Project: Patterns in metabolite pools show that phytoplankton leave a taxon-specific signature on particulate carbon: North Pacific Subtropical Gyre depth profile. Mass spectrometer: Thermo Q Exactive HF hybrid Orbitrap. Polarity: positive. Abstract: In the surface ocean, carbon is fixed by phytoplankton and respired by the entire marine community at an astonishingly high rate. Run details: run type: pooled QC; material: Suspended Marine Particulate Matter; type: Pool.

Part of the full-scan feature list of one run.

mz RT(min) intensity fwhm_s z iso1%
171.102 2.37 7.4e4 2 - -
164.126 2.37 2.8e5 3 - -
134.094 2.37 7.4e4 3 - -
295.165 2.38 1.2e5 5 - -
163.117 2.38 6.1e4 3 - -
129.055 2.38 3.2e5 1 - -
145.050 2.38 3.0e5 1 - -
115.039 2.38 3.0e5 1 - -
96.056 2.38 7.3e4 159 - -
153.055 2.38 5.3e4 9 - -
151.092 2.39 6.6e4 43 - -
110.522 2.41 1.8e5 3 - -
448.351 2.41 6.7e4 138 - -
127.050 2.42 1.8e5 1 - -
347.168 2.42 7.8e4 4 - -
265.155 2.43 1.8e5 5 - -
183.989 2.44 9.5e4 9 - -
157.086 2.44 7.8e4 5 - -
147.067 2.45 8.3e4 4 - -
171.102 2.45 7.3e4 5 - -
141.055 2.45 5.1e4 2 - -
239.149 2.45 4.9e4 3 - -
213.160 2.45 4.6e4 42 - -
166.098 2.45 1.0e5 156 - -
180.575 2.45 6.3e4 14 - -
190.073 2.46 6.3e4 4 - -
180.575 2.46 6.8e4 7 - -
148.087 2.46 4.5e4 39 - -
127.050 2.47 2.0e5 5 - -
94.546 2.47 2.5e5 5 - -
217.107 2.48 4.8e4 75 - -
110.522 2.50 1.7e5 2 - -
94.546 2.50 2.5e5 8 - -
214.115 2.50 7.5e4 14 - -
152.057 2.51 1.1e5 4 - -
119.086 2.51 5.9e4 124 - -
114.055 2.52 1.4e5 162 - -
118.098 2.52 8.0e4 129 - -
160.072 2.52 6.1e4 125 - -
143.101 2.52 6.0e4 138 - -
177.087 2.52 7.0e4 100 - -
100.059 2.52 6.1e4 149 - -
110.522 2.53 2.0e5 3 - -
142.052 2.53 8.2e4 11 - -
109.029 2.53 3.8e5 1 - -
111.044 2.53 3.4e5 1 - -
145.050 2.53 1.7e5 1 - -
129.055 2.53 1.4e5 1 - -
109.102 2.53 1.3e5 172 - -
153.055 2.53 4.7e4 4 - -
131.974 2.55 4.1e5 122 - -
245.186 2.56 3.0e5 6 1 14
90.056 2.56 5.7e5 147 - -
183.989 2.56 9.7e4 19 - -
171.102 2.56 9.3e4 11 - -
92.071 2.56 8.0e4 86 - -
173.117 2.56 4.7e4 15 - -
295.165 2.57 1.2e5 6 - -
110.522 2.58 2.1e5 4 - -
180.574 2.59 5.0e4 4 - -
290.160 2.60 2.2e5 4 - -
176.972 2.62 1.5e5 176 - -
142.052 2.62 7.4e4 7 - -
129.055 2.64 7.0e5 1 - -
115.039 2.64 6.4e5 1 - -
141.047 2.64 6.3e5 4 - -
145.050 2.64 6.3e5 2 - -
99.045 2.64 4.6e5 1 - -
113.060 2.64 2.6e5 40 - -
141.055 2.64 1.9e5 3 - -
126.055 2.64 1.7e5 2 - -
110.060 2.64 1.5e5 11 - -
157.086 2.64 1.2e5 73 - -
144.066 2.64 8.8e4 13 - -
97.029 2.64 8.8e4 3 - -
240.181 2.64 8.8e4 4 - -
169.086 2.64 8.2e4 107 - -
223.118 2.64 7.8e4 14 - -
175.097 2.64 6.9e4 4 - -
142.086 2.64 6.7e4 84 - -
140.071 2.64 6.2e4 3 - -
185.081 2.64 6.2e4 5 - -
133.086 2.64 5.3e4 9 - -
159.102 2.64 5.1e4 5 - -
181.086 2.64 4.9e4 3 - -
146.081 2.64 4.9e4 8 - -
158.081 2.64 4.6e4 15 - -
113.024 2.65 3.1e5 2 - -
94.546 2.65 2.3e5 7 - -
137.065 2.65 5.2e4 5 - -
151.075 2.65 4.9e4 50 - -
135.081 2.65 4.8e4 101 - -
180.574 2.65 4.5e4 9 - -
183.138 2.65 4.5e4 7 - -
110.522 2.66 2.0e5 3 - -
107.086 2.66 6.7e4 106 - -
292.129 2.67 4.6e4 4 - -
216.095 2.68 1.8e5 60 - -
162.087 2.68 6.6e4 122 - -
123.117 2.69 9.3e4 6 - -
214.064 2.69 7.7e4 27 - -
151.112 2.69 5.8e4 18 - -
370.695 2.69 7.0e4 5 - -
273.127 2.69 6.7e4 130 - -
118.062 2.70 4.7e4 47 - -
142.996 2.71 4.6e4 48 - -
141.047 2.72 6.5e5 1 1 12
127.050 2.72 2.8e5 20 - -
110.522 2.72 2.0e5 1 - -
298.186 2.72 1.4e5 4 - -
287.190 2.72 7.0e4 4 - -
281.160 2.73 1.2e5 3 - -
180.575 2.73 6.8e4 13 - -
303.142 2.74 1.8e5 4 - -
326.218 2.74 9.9e4 4 - -
94.546 2.74 1.8e5 3 - -
361.147 2.75 3.6e5 5 1 15
356.192 2.75 3.1e5 6 1 18
384.223 2.75 2.0e5 6 - -
110.522 2.75 1.7e5 2 - -
339.165 2.75 9.2e4 5 - -
170.985 2.75 7.5e4 130 - -
444.163 2.75 6.7e4 4 - -
153.066 2.76 5.1e4 104 - -
100.064 2.76 8.3e4 133 - -
214.115 2.76 8.2e4 17 - -
142.052 2.76 6.1e4 7 - -
122.045 2.76 5.7e4 123 - -
174.087 2.77 1.1e5 143 - -
111.969 2.77 7.0e4 136 - -
110.522 2.78 1.8e5 2 - -
388.254 2.79 1.4e5 4 - -
149.092 2.79 1.2e5 115 - -
241.216 2.79 4.8e4 87 - -
262.119 2.79 4.7e4 5 - -
141.091 2.79 1.4e5 169 - -
371.228 2.79 5.8e4 4 - -
159.102 2.79 4.7e4 3 - -
173.117 2.79 4.6e4 46 - -
94.546 2.80 2.0e5 7 - -
104.071 2.81 4.6e5 172 - -
173.092 2.81 8.2e4 122 - -
248.051 2.81 5.6e4 113 - -
120.981 2.81 4.6e4 4 - -
159.969 2.81 2.4e5 144 - -
216.096 2.81 1.7e5 50 - -
295.165 2.81 6.8e4 5 - -
111.044 2.82 3.7e5 1 - -
145.050 2.82 1.9e5 2 - -
109.029 2.82 1.7e5 1 - -
129.055 2.82 1.5e5 1 - -
115.039 2.82 1.5e5 2 - -
171.102 2.82 7.2e4 16 - -
400.254 2.82 6.9e4 6 - -
141.054 2.82 6.8e4 4 - -
355.196 2.82 6.1e4 7 - -
377.178 2.82 9.9e4 7 - -
94.546 2.86 1.9e5 7 - -
99.513 2.86 5.4e4 20 - -
110.522 2.86 1.9e5 5 - -
321.519 2.86 5.4e4 5 - -
372.223 2.87 1.3e5 7 - -
99.014 2.87 4.7e4 16 - -
146.092 2.92 1.2e5 129 - -
133.097 2.93 4.2e5 139 - -
116.082 2.93 3.4e5 189 - -
172.108 2.93 3.1e5 142 - -
129.102 2.93 3.1e5 152 - -
158.093 2.93 3.0e5 161 - -
145.097 2.93 2.2e5 140 - -
163.071 2.93 2.0e5 113 - -
104.035 2.93 1.5e5 126 - -
168.113 2.93 1.4e5 154 - -
188.103 2.93 1.3e5 103 - -
149.056 2.93 6.7e4 115 - -
131.118 2.93 5.4e4 113 - -
118.050 2.93 2.2e5 144 - -
168.077 2.93 9.5e4 160 - -
169.122 2.93 8.0e4 157 - -
276.134 2.93 5.4e4 5 - -
384.223 2.94 1.5e5 8 1 19
142.052 2.94 6.9e4 3 - -
361.147 2.94 2.4e5 7 1 14
94.546 2.94 2.0e5 26 - -
356.192 2.94 2.0e5 7 - -
100.051 2.94 9.5e4 207 - -
180.575 2.94 4.6e4 9 - -
110.522 2.95 1.9e5 3 - -
214.115 2.95 7.4e4 8 - -
132.077 2.95 9.1e4 163 - -
139.982 2.98 7.9e4 193 - -
292.176 2.98 5.2e4 4 - -
202.082 2.98 4.6e4 47 - -
128.107 2.98 3.1e5 172 - -
99.045 2.99 3.8e5 5 - -
146.129 2.99 8.5e4 143 - -
161.056 2.99 8.0e4 140 - -
171.102 2.99 6.6e4 2 - -
243.183 3.01 8.4e4 5 - -
171.102 3.01 7.4e4 2 - -
208.191 3.01 3.1e5 5 1 12
180.159 3.02 1.9e5 5 - -
289.128 3.02 9.5e4 6 - -
176.103 3.02 8.4e4 138 - -
196.091 3.03 2.6e5 6 - -
113.024 3.03 2.5e5 1 - -
218.073 3.03 6.8e4 5 - -
151.092 3.03 5.4e4 14 - -
113.071 3.04 7.6e5 183 1 4
135.077 3.04 2.4e5 139 - -
186.087 3.04 1.4e5 109 - -
189.135 3.04 5.9e4 91 - -
106.050 3.04 2.9e5 127 - -
134.045 3.04 2.4e5 118 - -
130.061 3.04 1.8e5 160 - -
184.108 3.04 9.4e4 126 - -
175.071 3.04 8.0e4 112 - -
91.059 3.04 7.5e4 133 - -
157.109 3.04 6.5e4 150 - -
186.124 3.04 6.4e4 123 - -
238.130 3.04 4.8e4 119 - -
150.085 3.05 1.5e5 6 - -
226.975 3.05 7.2e4 76 - -
171.101 3.05 5.7e4 2 - -
142.051 3.06 5.5e4 6 - -
130.069 3.08 6.7e4 137 - -
151.112 3.08 5.3e4 16 - -
145.050 3.09 1.6e5 3 - -
196.126 3.10 4.9e4 28 - -
127.050 3.10 2.2e5 20 - -
171.102 3.10 6.2e4 4 - -
153.128 3.10 5.4e4 142 - -
120.981 3.10 5.1e4 3 - -
222.099 3.11 6.7e4 4 - -
101.035 3.11 6.6e4 176 - -
457.112 3.11 6.2e4 5 - -
214.115 3.13 6.6e4 2 - -
115.087 3.14 3.9e5 159 - -
190.119 3.14 5.7e4 36 - -
171.088 3.14 4.9e4 93 - -
159.077 3.15 1.1e5 119 - -
174.124 3.15 1.1e5 94 - -
105.066 3.15 5.9e4 126 - -
433.531 3.15 8.4e4 47 - -
214.064 3.15 6.8e4 8 - -
99.513 3.15 5.1e4 9 - -
439.102 3.17 1.3e5 4 - -
229.072 3.17 1.1e5 167 - -
92.035 3.18 1.3e5 133 - -
142.052 3.18 4.7e4 3 - -
221.170 3.19 9.7e4 5 - -
196.550 3.19 4.6e4 22 - -
171.102 3.20 5.9e4 7 - -
102.055 3.20 7.0e5 170 - -
141.047 3.20 4.7e5 2 - -
133.061 3.20 3.3e5 149 - -
111.044 3.20 3.2e5 1 - -
145.050 3.20 2.4e5 1 - -
127.050 3.20 2.2e5 39 - -
111.056 3.20 2.0e5 180 - -
109.029 3.20 1.8e5 1 - -
115.039 3.20 1.7e5 2 - -
141.066 3.20 1.1e5 156 - -
129.055 3.20 1.1e5 1 - -
114.103 3.20 8.5e4 106 - -
152.082 3.20 7.8e4 185 - -
159.113 3.20 7.6e4 141 - -
183.124 3.21 1.7e5 143 - -
214.115 3.21 7.3e4 7 - -
170.093 3.22 2.8e5 145 - -
132.085 3.22 2.1e5 141 - -
161.092 3.22 8.9e4 140 - -
171.076 3.22 5.5e4 121 - -
375.214 3.23 6.1e4 6 2 49
114.067 3.24 7.5e5 176 1 5
243.207 3.24 1.8e5 4 - -
334.140 3.24 1.0e5 7 - -
143.045 3.24 6.7e4 144 - -
393.153 3.24 6.3e4 4 - -
120.056 3.24 4.6e4 148 - -
127.087 3.25 5.5e5 169 1 6
129.122 3.25 7.4e4 115 - -
144.077 3.25 1.9e5 171 - -
302.208 3.26 7.0e4 5 - -
171.102 3.27 5.4e4 3 - -
142.052 3.30 7.1e4 8 - -
180.575 3.30 5.1e4 12 - -
159.017 3.30 4.8e4 7 - -
214.115 3.31 7.0e4 2 - -
123.044 3.31 6.4e4 12 - -
94.546 3.31 2.2e5 5 - -
129.128 3.32 5.5e4 26 - -
96.081 3.32 1.3e5 154 - -
141.007 3.32 6.5e4 5 - -
94.547 3.33 2.4e5 7 - -
100.087 3.34 6.6e5 162 1 5
113.108 3.34 5.7e5 157 1 7
137.082 3.34 2.8e5 175 1 14
155.093 3.34 1.6e5 155 - -
102.075 3.34 1.6e5 173 - -
154.098 3.34 1.5e5 163 - -
112.095 3.34 1.1e5 166 - -
156.113 3.34 1.0e5 153 - -
172.072 3.34 7.2e4 150 - -
115.123 3.34 6.8e4 138 - -
123.092 3.34 4.9e4 110 - -
183.088 3.34 4.6e4 102 - -
171.102 3.34 6.3e4 3 - -
154.061 3.34 5.5e4 145 - -
187.119 3.34 4.8e4 101 - -
180.575 3.34 4.5e4 2 - -
111.044 3.35 4.1e5 1 - -
113.024 3.35 3.4e5 1 - -
433.030 3.35 2.4e5 43 - -
109.029 3.35 2.0e5 1 - -
145.050 3.35 1.8e5 1 - -
129.055 3.35 1.5e5 1 - -
115.039 3.35 1.3e5 2 - -
313.128 3.36 7.6e4 6 - -
102.067 3.36 1.4e5 147 - -
181.108 3.37 1.5e5 126 - -
199.119 3.37 8.6e4 96 - -
211.119 3.37 7.3e4 110 - -
153.077 3.37 7.2e4 148 - -
182.093 3.37 6.5e4 128 - -
171.102 3.37 5.5e4 2 - -
148.087 3.37 5.4e4 41 - -
214.064 3.38 7.2e4 31 - -
358.209 3.39 7.8e4 4 - -
101.108 3.39 9.0e4 116 - -
171.101 3.40 5.3e4 2 - -
107.061 3.41 9.3e4 151 - -
200.972 3.42 7.5e4 70 - -
231.116 3.42 6.1e5 1 - -
141.047 3.42 3.7e5 1 - -
195.088 3.42 3.1e5 282 - -
259.148 3.42 2.4e5 8 - -
113.024 3.42 2.0e5 1 - -
200.038 3.42 1.8e5 1 - -
142.061 3.42 1.0e5 160 - -
185.117 3.42 6.8e4 115 - -
171.102 3.42 6.7e4 5 - -
213.149 3.42 5.3e4 11 - -
151.075 3.42 4.7e4 23 - -
136.076 3.42 4.7e4 17 - -
175.096 3.42 4.6e4 7 - -
163.039 3.43 4.3e5 6 1 9
132.113 3.43 6.6e4 147 - -
167.027 3.44 3.2e5 4 - -
181.050 3.44 8.7e4 5 - -
214.115 3.44 6.6e4 4 - -
119.061 3.44 6.2e4 5 - -
211.004 3.46 6.0e5 1 - -
182.033 3.46 4.0e5 1 - -
262.050 3.46 3.7e5 2 - -
114.559 3.46 3.4e5 1 - -
142.939 3.46 3.4e5 1 - -
150.103 3.46 2.8e5 134 - -
169.046 3.46 2.7e5 1 - -
181.072 3.46 2.5e5 1 - -
180.574 3.46 2.3e5 2 - -
323.091 3.46 2.3e5 2 - -
164.921 3.46 1.9e5 1 - -
169.109 3.46 1.5e5 18 - -
167.548 3.46 1.4e5 1 - -
194.041 3.46 1.0e5 3 - -
132.102 3.46 7.2e4 4 - -
150.026 3.46 6.1e4 4 - -
192.062 3.46 3.9e5 3 - -
165.068 3.46 2.3e5 3 - -
142.052 3.46 9.9e4 5 - -
194.059 3.46 6.0e4 2 - -
136.062 3.50 3.5e5 3 - -
141.077 3.51 5.7e4 156 - -
332.218 3.51 4.8e4 5 - -
97.077 3.51 7.2e5 181 - -
109.076 3.51 5.0e5 173 1 7
99.092 3.51 4.7e5 167 - -
144.113 3.51 4.2e5 161 - -
139.098 3.51 3.7e5 170 - -
167.129 3.51 3.7e5 149 - -
112.087 3.51 3.1e5 181 - -
165.114 3.51 3.0e5 81 - -
130.098 3.51 2.9e5 160 - -
128.082 3.51 2.9e5 167 - -
138.103 3.51 2.7e5 117 - -
156.077 3.51 2.5e5 159 - -
138.066 3.51 2.4e5 182 - -
169.145 3.51 2.0e5 154 - -
152.118 3.51 2.0e5 125 - -
130.134 3.51 1.6e5 161 - -
131.045 3.51 1.5e5 161 - -
95.061 3.51 1.2e5 162 - -
141.114 3.51 1.1e5 140 - -
185.140 3.51 9.9e4 92 - -
171.124 3.51 6.9e4 52 - -
142.134 3.51 6.4e4 40 - -
206.140 3.51 6.3e4 55 - -
185.103 3.51 5.7e4 121 - -
201.135 3.51 5.0e4 51 - -
